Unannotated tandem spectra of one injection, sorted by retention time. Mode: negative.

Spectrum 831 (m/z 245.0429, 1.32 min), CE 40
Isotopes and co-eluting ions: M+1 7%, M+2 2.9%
strong (>30%): 78.9579 152.9950 171.0057 245.0431
medium (5-30%): 96.9684

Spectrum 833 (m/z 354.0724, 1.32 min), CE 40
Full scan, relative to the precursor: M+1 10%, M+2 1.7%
strong (>30%): 78.9579 96.9685
medium (5-30%): 354.0726

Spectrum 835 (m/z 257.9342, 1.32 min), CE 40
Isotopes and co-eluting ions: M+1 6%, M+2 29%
strong (>30%): 184.0011
medium (5-30%): 78.9579 171.0058 257.9344
weak (<5%): 215.1599 215.1867

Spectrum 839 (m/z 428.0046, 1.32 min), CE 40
strong (>30%): 78.9578 96.9683 170.9013 242.0794
medium (5-30%): 67.9228 108.9013 122.9849 132.0412 152.9962 168.0456 171.0065 219.0122 219.0323 219.0525 245.0446 292.0770 301.0039 304.0389
weak (<5%): 72.0804 146.1484 159.0136

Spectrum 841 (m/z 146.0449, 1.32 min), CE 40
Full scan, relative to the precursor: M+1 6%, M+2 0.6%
strong (>30%): 54.7042 58.9986 60.1856 64.6954 82.4781 90.5254

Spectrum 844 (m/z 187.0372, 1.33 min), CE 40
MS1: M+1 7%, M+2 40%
strong (>30%): 131.0816
medium (5-30%): 65.8937 78.9582 110.8985 110.9849 125.0973 138.9818 187.0394

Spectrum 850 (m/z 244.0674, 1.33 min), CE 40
strong (>30%): 61.9871 78.9578 80.9621 170.0466
medium (5-30%): 96.9694 128.0357 146.0450 152.9960 155.0015 168.0425 169.0478 173.0116
weak (<5%): 102.0555 154.0004

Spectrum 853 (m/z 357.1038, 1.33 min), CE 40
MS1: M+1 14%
strong (>30%): 357.1039
medium (5-30%): 59.0126 71.0126 75.0076 87.0076 89.0232 101.0232 129.0183
weak (<5%): 57.0338 69.0339 72.9925 73.0283 85.0283 97.0282 99.0077 105.0192 111.0081 113.0236 119.0338 141.0185 159.0289 161.0464 177.0421 179.0564 221.0673 321.0870 339.0936

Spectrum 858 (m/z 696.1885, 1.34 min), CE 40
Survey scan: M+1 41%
strong (>30%): 96.9692 300.9941
medium (5-30%): 78.0912 126.0637 167.8500 223.2370

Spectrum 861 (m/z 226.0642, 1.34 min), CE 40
strong (>30%): 75.0081 79.9969 129.0195 158.1862 189.8255 210.8875 217.8562 217.8959 226.0670

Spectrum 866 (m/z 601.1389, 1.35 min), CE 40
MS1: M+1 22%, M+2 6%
strong (>30%): 78.9579 96.9685
medium (5-30%): 601.1407

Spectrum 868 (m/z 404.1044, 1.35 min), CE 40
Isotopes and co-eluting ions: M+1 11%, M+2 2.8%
strong (>30%): 61.9872
medium (5-30%): 214.1284

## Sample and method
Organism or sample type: Triticum aestivum
Mass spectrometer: Thermo Q Exactive HF-X Orbitrap
Study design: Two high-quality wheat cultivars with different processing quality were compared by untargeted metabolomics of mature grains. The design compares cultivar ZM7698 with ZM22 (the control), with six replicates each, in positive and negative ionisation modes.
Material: grain
Strain: Zhoumai 22
Extract: 80% methanol
Method: negative polarity, C18
Sample: cultivar: ZM22
Title: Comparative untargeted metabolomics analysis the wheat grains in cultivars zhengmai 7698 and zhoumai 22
